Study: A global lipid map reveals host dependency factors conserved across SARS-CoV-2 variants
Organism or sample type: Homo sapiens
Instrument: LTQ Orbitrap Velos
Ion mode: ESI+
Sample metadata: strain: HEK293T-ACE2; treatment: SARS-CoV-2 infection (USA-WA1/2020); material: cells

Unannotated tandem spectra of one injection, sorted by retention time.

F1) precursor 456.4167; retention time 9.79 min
SHORT	438.3533; 396.2902; 382.1626; 374.1624; 362.3174; 355.3940; 354.3159; 353.3386; 310.2818; 309.3150; 308.2682; 297.1869; 282.2435; 100.0715
MEDIUM	424.3648
TALL	383.2948

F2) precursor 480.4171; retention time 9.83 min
SHORT	463.3450; 462.2545; 448.5080; 444.0974; 422.3295; 407.4160; 381.1993; 377.4065; 345.3885; 335.2797; 334.3939; 311.2756; 279.2668; 243.0974
MEDIUM	379.3439; 295.1517
TALL	313.1861; 306.2861; 175.0761; 130.0116

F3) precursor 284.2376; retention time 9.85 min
SHORT	267.2606; 249.2513
TALL	284.2385

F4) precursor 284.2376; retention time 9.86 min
SHORT	247.1917; 227.2581; 219.1261; 211.2278; 199.2433; 192.1889; 182.1056; 171.1511; 170.1776; 164.0585; 159.0954; 157.1247; 152.1190; 136.0785; 129.0596; 126.0457; 88.0829; 81.0878
MEDIUM	266.1754; 249.2147; 248.2163
TALL	267.2643

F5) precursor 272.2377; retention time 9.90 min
SHORT	272.2921; 272.2841; 272.1450; 272.1039; 272.0643; 271.2830; 271.2260; 271.1344
TALL	272.2380

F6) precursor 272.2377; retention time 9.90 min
SHORT	265.9713; 237.2912; 230.0122; 228.0768; 226.9486; 189.0500; 178.0550; 162.0505; 159.1153; 158.2005; 156.1044; 144.1137; 141.1205; 134.1025; 114.0457; 90.1023; 89.0473
MEDIUM	255.2440; 244.2610; 214.1571; 211.9185
TALL	254.1170

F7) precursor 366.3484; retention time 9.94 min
SHORT	348.3235; 338.2852; 335.0234; 296.8753; 266.1890; 256.1198; 195.1157; 140.1567; 121.0108; 118.1334; 109.1021; 100.1115; 95.0854
TALL	284.2017

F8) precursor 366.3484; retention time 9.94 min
SHORT	349.2640; 338.3074; 331.3254; 330.3396; 324.2440; 310.1854; 308.3127; 296.2580; 295.2517; 285.1545; 282.3041; 271.2599; 267.1252; 266.2408; 256.1186; 255.2194; 242.1376; 228.1378; 223.1638; 113.1482
MEDIUM	348.2473
TALL	284.1438

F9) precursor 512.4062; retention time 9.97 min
SHORT	495.4632; 436.4449; 413.0848; 411.4239; 404.4122; 366.3560; 345.2050; 343.1786; 337.3707; 248.1902; 231.1529; 230.1959; 202.1036; 130.0835; 113.1080
MEDIUM	480.4394; 409.3893; 216.1402; 184.1023; 141.0869
TALL	494.4659; 308.3546

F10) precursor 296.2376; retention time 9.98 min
SHORT	279.2333
TALL	296.2379

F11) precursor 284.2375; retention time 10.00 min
SHORT	284.3276; 284.1447; 284.0551; 283.3197; 283.3088; 283.2876; 283.2267
MEDIUM	284.2944; 284.2661
TALL	284.2365; 283.2638

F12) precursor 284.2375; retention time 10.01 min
SHORT	277.1249; 247.2537; 226.1192; 207.0891; 200.2059; 176.2137; 175.2036; 168.1577; 163.1655; 160.0609; 153.1824; 126.0956; 123.0459; 113.1025; 112.1439; 101.8727; 97.1352
MEDIUM	266.2668; 242.2026; 228.0397; 135.1073
TALL	267.2392

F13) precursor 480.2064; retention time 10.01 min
SHORT	462.3721; 448.3558; 437.3529; 405.4627; 391.3862; 336.3208; 334.2923; 314.1418; 279.1779; 175.1700; 173.0971; 171.1012; 130.1090
MEDIUM	295.2001
TALL	379.3507

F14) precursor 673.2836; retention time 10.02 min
SHORT	568.3278; 504.8253; 472.2902; 440.2548; 401.2335; 400.2423; 373.1505; 369.2594; 351.2903; 339.2218; 328.3515; 313.1808; 307.2043; 295.1623; 279.1309; 270.9611; 263.1677; 261.1741; 245.2528
MEDIUM	367.2449
TALL	506.2534; 474.2953

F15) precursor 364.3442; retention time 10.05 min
SHORT	346.9343; 344.3515; 270.2800; 253.2784; 252.2753; 172.1544; 135.0577; 103.0365
MEDIUM	345.3716; 271.3119; 254.2838
TALL	346.3139; 290.2646; 272.2686

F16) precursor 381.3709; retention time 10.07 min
SHORT	365.1325; 363.3237; 345.2948; 344.0782; 311.1719; 308.3347; 100.1230
MEDIUM	346.3363
TALL	364.3467

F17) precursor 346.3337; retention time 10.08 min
SHORT	328.3424; 270.3262; 253.2982; 252.3061; 172.1934; 158.1113; 157.1871; 150.1833; 149.1245; 137.1653; 136.1309; 135.0510; 121.0702; 112.1249; 111.1216; 96.0892; 95.0558; 81.1018
MEDIUM	290.2965; 271.3247; 254.2855
TALL	272.3043

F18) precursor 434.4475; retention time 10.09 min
SHORT	416.3811; 415.3509; 361.4114; 267.2884
MEDIUM	283.2865
TALL	284.2930; 100.1233

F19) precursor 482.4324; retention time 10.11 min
SHORT	464.3616; 437.3326; 336.3249; 315.1254; 313.2740; 308.2230; 130.9865; 113.9835
MEDIUM	450.3633
TALL	409.3108

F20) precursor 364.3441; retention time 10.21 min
SHORT	347.2793; 280.3419; 270.2561; 266.1862; 253.2790; 252.2739; 248.1667; 247.2600; 232.2080; 150.0188; 149.0979; 135.0777; 102.9833; 100.1153
MEDIUM	345.3463; 271.3086; 254.2748
TALL	346.3397; 290.2920; 272.2784

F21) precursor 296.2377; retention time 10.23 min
SHORT	296.2928; 296.2644; 296.1458; 296.0642; 295.2613; 295.2255; 295.1369
TALL	296.2378

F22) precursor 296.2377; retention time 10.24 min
SHORT	280.0212; 265.2024; 261.1758; 247.2413; 243.2950; 240.1807; 226.2622; 219.1678; 212.1783; 198.2035; 184.0945; 170.0744; 156.0985; 151.1081; 123.1358; 109.0550; 97.1159; 95.0090; 81.0959
MEDIUM	278.2562; 233.2391
TALL	279.1783

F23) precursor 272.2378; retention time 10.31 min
SHORT	255.1002; 253.2318; 244.2176; 240.2440; 237.2588; 230.0971; 227.8730; 170.1698; 161.0637; 159.0529; 149.0789; 148.1087; 146.1762; 140.1534; 136.0870; 135.1435; 133.1728; 110.0215; 83.1011; 81.1024
MEDIUM	212.0186
TALL	254.2747

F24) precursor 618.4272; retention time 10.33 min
MEDIUM	601.4724; 548.8586; 388.8908; 367.8010; 348.0010; 331.9542; 327.1208; 309.2652; 268.8464; 255.2118; 233.2475; 230.7657; 192.9757; 158.9151; 131.1398; 125.0610
TALL	560.3701; 501.2946; 457.7667; 227.2013; 173.1339; 104.1069

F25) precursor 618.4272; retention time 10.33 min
SHORT	583.4276; 582.6118; 575.4496; 573.0394; 527.2814; 519.2167; 518.5056; 512.2772; 504.4852; 498.2298; 482.8160; 451.2762; 450.5290; 408.4221; 347.2786; 337.2263; 301.2126; 281.2885
MEDIUM	601.3607; 533.4558
TALL	600.3300; 560.3620

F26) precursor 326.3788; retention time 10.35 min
SHORT	309.3571; 298.2508; 290.3232; 284.0684; 270.1625; 268.2584; 267.1774; 256.1730; 239.1525; 232.0772; 230.1089; 205.2605; 201.1896; 194.1403; 190.1624; 188.1628; 153.1407; 146.0544; 125.0213; 109.1282; 90.0889
TALL	88.0563

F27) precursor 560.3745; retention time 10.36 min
SHORT	501.3120; 478.2886; 196.0803; 179.0171; 137.0902; 131.1031
MEDIUM	255.1664; 173.1206
TALL	278.1654

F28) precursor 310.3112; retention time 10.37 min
MEDIUM	228.2330
TALL	310.3114

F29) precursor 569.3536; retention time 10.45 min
SHORT	512.3425; 496.5096; 465.4131; 463.2793; 423.2754; 400.3401; 353.2970; 344.3760; 299.2683; 294.3061
MEDIUM	560.4435; 552.4697; 533.5209; 517.5799; 507.7954; 470.3673; 466.2905; 421.1885; 228.2488
TALL	551.3542; 511.3066; 227.2631

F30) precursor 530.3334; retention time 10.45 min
SHORT	434.2260; 407.1600; 406.2430; 330.1988; 304.0915; 210.0513; 209.0837; 199.0086; 198.0168; 196.9952; 147.9892; 146.9822; 133.0005
MEDIUM	435.2146; 303.0887; 302.1270; 301.1185; 227.0553; 131.9910
TALL	226.0546; 225.0593; 130.9924

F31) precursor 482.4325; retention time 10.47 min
SHORT	465.2781; 464.3852; 454.2204; 437.4818; 336.3609; 308.2727; 131.0182; 114.0087
MEDIUM	450.4170
TALL	409.3733

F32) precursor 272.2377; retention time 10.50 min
SHORT	266.0685; 255.7864; 253.3035; 244.1138; 237.2926; 235.7304; 216.2067; 215.1910; 212.0508; 193.0548; 190.0940; 188.1074; 187.0913; 185.1910; 183.9764; 172.7914; 160.2020; 159.0680; 135.1017
MEDIUM	255.1593; 228.0821
TALL	254.2639

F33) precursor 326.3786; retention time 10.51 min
SHORT	312.2435; 309.8653; 307.3149; 298.0845; 291.1450; 280.2033; 270.1920; 266.2798; 262.8656; 256.2327; 228.1875; 207.2065; 202.1920; 201.2334; 197.2390; 177.0923; 109.0730; 105.0888; 88.0369
MEDIUM	308.2777
TALL	326.3804; 309.2054

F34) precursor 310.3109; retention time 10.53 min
MEDIUM	228.2328
TALL	310.3109

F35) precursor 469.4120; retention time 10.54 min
SHORT	452.2979; 450.2114; 449.2214; 410.4630; 395.1750; 349.2428; 339.1255; 321.1117; 314.2592; 313.3223; 312.3421; 309.2691; 308.2902; 303.2361; 302.1946; 173.1880; 162.1474; 130.1339; 116.0051
MEDIUM	348.3490
TALL	451.2532; 411.3248

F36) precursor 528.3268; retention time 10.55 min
SHORT	433.2210; 405.1961; 329.2219; 303.0822; 300.1282; 251.1418; 223.1122; 209.0374; 207.0882; 197.0585; 147.0459; 129.0599; 121.0679
TALL	301.1483; 225.0981; 131.0013

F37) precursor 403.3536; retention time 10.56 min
SHORT	382.3820; 365.7530; 353.8112; 343.1946; 343.0078; 253.1217; 250.9106; 166.9974; 161.8335; 142.8831
MEDIUM	397.2252; 361.2071; 165.0171; 116.9858
TALL	379.2162; 105.0700; 98.9755

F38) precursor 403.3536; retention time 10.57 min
SHORT	395.1487; 383.2157; 375.3202; 371.3215; 367.3903; 361.2928; 347.1711; 344.1704; 326.4012; 319.1671; 311.2210; 293.3362; 286.3294; 279.1452; 236.2740; 165.0204; 158.9926; 105.0690
MEDIUM	385.2793; 99.0307
TALL	359.1710; 343.2073

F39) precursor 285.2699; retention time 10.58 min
SHORT	285.2411; 284.3224
MEDIUM	285.2703; 284.2382
TALL	284.2673

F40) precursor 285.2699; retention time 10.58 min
MEDIUM	164.1560; 150.1484; 138.0729; 136.1292; 135.0862; 126.1315; 124.1229; 122.0663; 121.1236; 112.0110; 111.0839; 110.0934; 109.1050; 98.1362; 97.1263; 96.1149; 95.1182; 84.0992; 81.0967; 69.0964
TALL	238.1806; 220.1998

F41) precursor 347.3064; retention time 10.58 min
MEDIUM	316.2937; 311.8889; 193.1658; 179.9950; 124.0681; 120.8790; 98.0200
TALL	285.2708; 284.2665

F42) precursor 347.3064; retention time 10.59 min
SHORT	329.2585
MEDIUM	284.2958; 283.2695
TALL	285.2792

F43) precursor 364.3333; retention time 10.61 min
MEDIUM	346.2523; 337.3820; 323.2794; 289.9188; 234.1556; 219.1404; 121.9334
TALL	272.2966; 254.2862

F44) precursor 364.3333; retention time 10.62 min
SHORT	348.1220; 336.3962; 322.1893; 315.3136; 314.1828; 282.1565; 280.2360; 271.3068; 266.1880; 261.3269; 254.3173; 251.2760; 247.1159; 238.2164; 157.1687; 149.9601; 149.0582; 112.1477
MEDIUM	290.2334
TALL	347.2480; 346.3099; 272.3229

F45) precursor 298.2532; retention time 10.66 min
SHORT	298.3497; 298.1950; 298.1605; 298.0814; 297.3006; 297.2773; 297.1534
MEDIUM	297.2421
TALL	298.2540

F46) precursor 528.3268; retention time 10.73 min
SHORT	467.1952; 439.3161; 433.1689; 355.1319; 329.1600; 327.1618; 311.1492; 303.0452; 287.0868; 251.0653; 235.0404; 223.0490; 207.0436; 147.0089; 129.0743; 121.0216
MEDIUM	209.0456; 197.0279
TALL	405.1886; 301.0795; 225.0456; 131.0065

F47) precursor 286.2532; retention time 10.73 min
SHORT	286.3113; 286.1599; 286.1279; 286.0674; 285.2992; 285.1495
MEDIUM	285.2700; 285.2406
TALL	286.2534

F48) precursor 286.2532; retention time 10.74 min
SHORT	281.1373; 280.0084; 228.2426; 215.1638; 192.8910; 189.1597; 186.1197; 182.1041; 179.1542; 151.1819; 150.1360; 147.1429; 136.0764; 132.0607; 130.9797; 109.0632; 98.0389; 67.0741
MEDIUM	269.0823; 244.1744; 230.2720
TALL	268.2714

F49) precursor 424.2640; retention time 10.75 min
SHORT	407.3304; 406.3799; 329.1367; 130.9964; 105.0480
MEDIUM	225.0709
TALL	301.1108

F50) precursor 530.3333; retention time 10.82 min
SHORT	331.1864; 330.2119; 304.2076; 252.1551; 209.1115; 208.1124; 207.1372; 199.0851; 133.0089; 120.9956
MEDIUM	407.2580; 406.2584; 303.1389; 301.1368; 227.1766; 226.1227; 225.1167; 198.0855; 197.0774
TALL	302.1696; 132.0126; 131.0379

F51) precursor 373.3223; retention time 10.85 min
SHORT	355.4215; 315.3325; 312.0659; 288.3058; 283.2510; 249.3055; 248.2437; 247.1570; 227.2053; 214.2216; 199.2505; 186.2223; 185.1089
MEDIUM	310.2913; 309.3008; 284.2793; 266.2707; 265.2596
TALL	311.2790; 285.2463; 267.2300

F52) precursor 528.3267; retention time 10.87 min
SHORT	433.2520; 355.2023; 329.1973; 327.0753; 311.3304; 303.0232; 287.0883; 251.0628; 235.1190; 223.1533; 209.0046; 207.0698; 193.1208; 147.1003; 129.0808; 121.0118; 105.1357
MEDIUM	405.1825
TALL	301.1305; 225.0794; 197.0630; 131.0141

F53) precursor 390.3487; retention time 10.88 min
TALL	324.6654; 309.2734; 282.7957; 266.0672; 265.3269; 227.7494; 212.1833; 178.2282; 93.0039

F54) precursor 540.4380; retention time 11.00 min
SHORT	508.3696; 464.4155; 432.3670; 231.1640; 212.1078; 184.1047; 141.1059; 130.0557
MEDIUM	258.1574; 244.1255
TALL	336.3610; 276.1864

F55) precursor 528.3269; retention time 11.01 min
SHORT	433.3792; 355.2798; 327.1809; 303.2268; 287.1562; 251.1023; 235.1738; 223.0965; 207.1104; 197.0898; 147.0353; 121.0201
MEDIUM	329.2000; 301.1640; 225.1044; 131.0411
TALL	405.2278; 209.1091

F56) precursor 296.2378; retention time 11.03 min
SHORT	268.1651; 261.2721; 254.1889; 253.2447; 243.2232; 240.2348; 239.2470; 237.2927; 233.1330; 225.2866; 223.2401; 222.1372; 211.2241; 199.1708; 186.2403; 173.1357; 156.0951; 141.9715; 135.1174; 81.1159
MEDIUM	278.2788
TALL	279.2543

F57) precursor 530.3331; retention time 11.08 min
SHORT	407.2262; 357.2107; 356.2066; 330.1918; 252.1454; 226.1314; 211.1408; 210.1364; 209.1329; 132.0891; 131.0858; 107.0768
TALL	106.0733; 105.0700

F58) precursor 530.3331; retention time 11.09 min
SHORT	211.1074; 208.0801; 199.0666; 133.0833
MEDIUM	406.2055; 330.2032; 303.1736; 301.1149; 253.1134; 251.1013; 227.1162; 225.0996; 210.0788; 209.1016; 198.0528; 197.0657
TALL	407.2180; 302.1376; 252.1232; 226.0895; 132.0137; 131.0267

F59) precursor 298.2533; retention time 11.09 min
SHORT	298.3377; 298.3147; 298.3035; 298.2813; 298.1606; 298.0814; 297.2770; 297.2419; 297.1504
TALL	298.2538

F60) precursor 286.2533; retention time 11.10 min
SHORT	286.3035; 286.1976; 286.1596; 286.1278; 286.0654; 285.2774; 285.2418; 285.1510
TALL	286.2536; 285.2990
